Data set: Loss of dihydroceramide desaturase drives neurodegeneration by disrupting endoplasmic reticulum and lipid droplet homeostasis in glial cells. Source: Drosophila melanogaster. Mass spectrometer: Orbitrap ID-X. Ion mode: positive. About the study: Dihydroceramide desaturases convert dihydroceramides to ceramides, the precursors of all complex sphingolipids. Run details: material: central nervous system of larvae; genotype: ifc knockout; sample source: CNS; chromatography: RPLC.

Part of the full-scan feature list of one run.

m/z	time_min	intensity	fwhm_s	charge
271.152	1.60	6.9e4	4	1
482.835	1.60	6.8e4	14	-
582.804	1.60	5.9e4	16	-
212.082	1.60	5.3e4	3	1
513.809	1.60	3.9e4	4	2
316.238	1.61	1.2e5	4	1
317.194	1.61	6.1e4	4	1
419.775	1.61	1.6e5	4	2
204.059	1.61	9.7e4	5	1
838.542	1.61	6.6e4	4	1
289.141	1.61	6.5e4	4	1
307.207	1.61	5.6e4	4	2
462.242	1.61	4.9e4	5	-
649.383	1.61	4.6e4	3	1
414.249	1.63	1.4e5	3	1
251.185	1.63	2.1e5	4	1
296.243	1.63	6.9e4	4	1
355.915	1.63	5.5e4	6	3
918.545	1.63	4.1e4	4	1
334.238	1.64	2.7e5	3	1
574.286	1.64	9.8e4	3	1
1065.730	1.65	5.3e4	5	1
699.406	1.67	6.9e4	4	1
347.183	1.69	4.5e4	4	-
576.369	1.69	4.4e4	6	-
309.227	1.70	1.8e5	4	1
354.285	1.70	9.6e4	4	1
434.855	1.70	8.7e4	29	-
224.907	1.70	8.1e4	27	-
560.822	1.70	8.0e4	21	-
226.180	1.70	5.6e4	4	1
743.432	1.70	5.6e4	3	1
412.873	1.70	5.0e4	37	-
610.819	1.70	4.1e4	17	-
531.408	1.70	7.3e4	2	-
296.243	1.72	8.6e4	3	1
252.217	1.72	5.8e4	3	-
207.159	1.72	5.2e4	4	-
269.136	1.74	1.8e5	4	1
292.212	1.75	1.6e5	4	1
598.374	1.75	7.1e4	4	1
247.154	1.75	3.9e4	4	-
315.178	1.76	8.3e4	4	1
338.254	1.76	6.0e4	4	1
263.093	1.76	5.1e4	3	1
293.196	1.76	4.2e4	4	-
384.296	1.78	5.2e4	4	1
367.269	1.78	4.5e4	4	-
389.251	1.79	9.4e4	4	1
412.327	1.79	5.0e4	4	1
622.445	1.80	4.9e4	5	2
600.432	1.81	4.3e4	5	2
556.406	1.83	4.1e4	4	-
578.418	1.83	5.2e4	5	2
534.392	1.83	4.8e4	6	2
512.379	1.83	4.7e4	4	2
288.922	1.85	4.3e4	2	-
332.886	1.85	4.0e4	5	-
372.243	1.85	7.9e4	3	1
613.335	1.85	4.9e4	8	1
291.113	1.85	4.6e4	4	1
374.217	1.86	6.2e4	4	1
228.196	1.87	1.7e5	6	1
475.067	1.87	7.0e4	4	1
267.001	1.89	2.8e5	7	1
310.026	1.89	1.7e5	6	-
680.458	1.89	1.2e5	8	1
309.031	1.89	4.8e4	7	-
442.337	1.90	6.3e4	5	-
221.074	1.91	1.6e5	4	1
407.136	1.91	1.2e5	3	1
896.584	1.91	1.2e5	5	1
249.069	1.91	1.1e5	4	1
664.463	1.91	5.9e4	4	1
448.796	1.91	1.9e5	5	2
620.437	1.91	1.7e5	8	-
203.064	1.91	9.8e4	4	1
263.121	1.91	7.1e4	4	1
328.285	1.91	4.1e4	4	-
301.199	1.91	4.1e4	5	-
279.217	1.92	4.2e4	7	-
651.466	1.94	4.7e4	4	2
553.335	1.94	8.7e4	3	1
561.364	1.94	7.8e4	5	2
607.440	1.94	6.9e4	5	2
621.440	1.94	6.5e4	8	-
569.309	1.94	6.3e4	8	1
616.827	1.95	1.7e5	55	-
462.845	1.95	1.4e5	28	-
792.791	1.95	1.1e5	69	-
638.809	1.95	1.0e5	33	-
585.427	1.95	7.5e4	4	2
563.413	1.95	7.3e4	4	2
814.773	1.95	6.6e4	40	-
629.453	1.95	6.5e4	5	2
525.283	1.95	6.3e4	3	1
279.093	1.95	6.1e4	5	1
469.316	1.95	5.1e4	4	1
574.431	1.95	4.6e4	4	1
509.309	1.96	1.5e5	3	1
